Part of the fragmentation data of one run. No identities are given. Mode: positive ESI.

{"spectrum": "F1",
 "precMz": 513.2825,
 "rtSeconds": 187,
 "mz": [80.0473,89.0534,102.0650,133.0829,144.0730,155.0963,177.1103,210.1172,221.1391,254.1390,511.2748,511.3137,511.6128,513.2872],
 "intensity": [22.3,67.7,25.8,100.0,44.8,24.3,53.7,29.1,26.4,20.2,45.4,20.2,37.7,89.9]}

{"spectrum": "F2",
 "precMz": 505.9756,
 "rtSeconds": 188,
 "mz": [80.0482,87.0387,89.0543,102.0623,124.0761,133.0814,144.0746,155.0960,166.0881,177.1086,199.1263,221.1294,337.0885,503.2513],
 "intensity": [15.5,10.5,40.7,24.8,29.5,100.0,13.6,16.6,14.3,46.9,11.9,11.7,11.0,11.2]}

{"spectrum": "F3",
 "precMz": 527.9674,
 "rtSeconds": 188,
 "mz": [87.0375,89.0542,124.0747,133.0813,144.0768,146.0939,166.0878,177.1042,188.1030,210.1170,221.1338,265.1627,525.9509,526.2776],
 "intensity": [30.0,84.5,46.0,100.0,46.9,54.9,32.4,39.0,44.6,39.0,33.3,35.2,68.5,53.5]}

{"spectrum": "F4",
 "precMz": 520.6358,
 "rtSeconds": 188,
 "mz": [89.0553,102.0648,124.0773,133.0827,146.0893,155.0969,164.1022,166.0832,177.1091,199.1240,221.1368,337.1090,349.1960,481.2488],
 "intensity": [100.0,31.8,64.5,92.3,45.7,40.2,17.4,15.1,72.0,28.5,14.1,16.4,16.6,13.9]}

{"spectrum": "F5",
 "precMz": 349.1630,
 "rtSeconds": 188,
 "mz": [121.0986,141.0826,204.0119,211.1179,255.0303,263.1790,274.1048,287.1037,293.1303,297.1279,332.2323,333.2026,347.1835,349.1652],
 "intensity": [17.9,14.2,13.2,14.6,12.7,12.7,13.2,14.6,17.5,15.1,13.2,14.6,34.4,100.0]}

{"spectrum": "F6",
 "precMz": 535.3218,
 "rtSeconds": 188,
 "mz": [89.0522,102.0627,124.0772,133.0812,144.0726,146.0897,155.0972,166.0849,177.1093,199.1220,210.1169,221.1327,533.2729,533.3123],
 "intensity": [57.9,26.3,31.7,75.5,16.7,13.8,32.9,10.9,100.0,25.1,12.6,23.1,12.9,11.3]}

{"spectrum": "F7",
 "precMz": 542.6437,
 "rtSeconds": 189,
 "mz": [87.0408,89.0552,124.0758,133.0806,144.0701,146.0904,155.0963,166.0896,177.1091,188.1021,210.1151,233.0764,337.1031,540.6237],
 "intensity": [24.3,62.9,48.0,100.0,28.8,31.2,20.2,65.3,38.0,59.4,39.2,42.7,72.7,30.0]}

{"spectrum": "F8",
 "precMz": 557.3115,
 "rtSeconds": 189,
 "mz": [89.0563,133.0819,144.0749,146.0900,166.0867,177.1096,188.1013,199.1247,221.1351,232.1308,555.2908,555.3406,555.6339,557.3117],
 "intensity": [19.6,34.2,25.6,14.7,25.2,23.1,20.5,10.5,13.7,14.9,13.1,14.2,33.4,100.0]}

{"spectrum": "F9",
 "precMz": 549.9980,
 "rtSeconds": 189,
 "mz": [87.0383,89.0540,102.0624,124.0771,133.0821,155.0957,166.0850,177.1094,199.1236,221.1389,233.0759,265.1610,337.1044,338.1080],
 "intensity": [12.9,18.9,14.0,20.5,35.6,15.1,8.9,29.5,11.2,9.9,13.6,7.8,100.0,25.3]}

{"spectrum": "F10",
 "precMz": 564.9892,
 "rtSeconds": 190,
 "mz": [89.0538,124.0765,133.0820,144.0731,155.0960,166.0881,177.1103,188.1025,199.1238,221.1371,243.1477,265.1645,337.1035,338.1136],
 "intensity": [71.0,22.0,69.8,27.3,30.2,15.9,78.7,16.3,15.4,49.7,23.3,23.4,100.0,26.2]}

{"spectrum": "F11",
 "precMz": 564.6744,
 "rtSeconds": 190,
 "mz": [87.0387,89.0546,102.0617,124.0772,133.0816,134.0842,146.0915,155.0974,168.1031,177.1101,199.1211,221.1356,243.1496,337.1045],
 "intensity": [16.0,56.6,15.8,27.1,100.0,16.4,23.8,27.1,16.6,62.3,16.4,27.4,22.2,70.2]}

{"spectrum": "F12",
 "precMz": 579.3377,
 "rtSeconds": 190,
 "mz": [89.0533,102.0624,124.0772,133.0817,134.0847,144.0742,146.0892,155.0965,177.1089,199.1218,221.1369,254.1404,365.1407,579.3306],
 "intensity": [65.7,20.7,45.7,100.0,18.0,29.2,27.5,42.6,95.8,48.5,40.0,21.6,17.4,24.1]}

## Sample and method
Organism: Homo sapiens
Acquired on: maXis
Run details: clinical group: healthy; material: skin
Title: DrugMetabolism
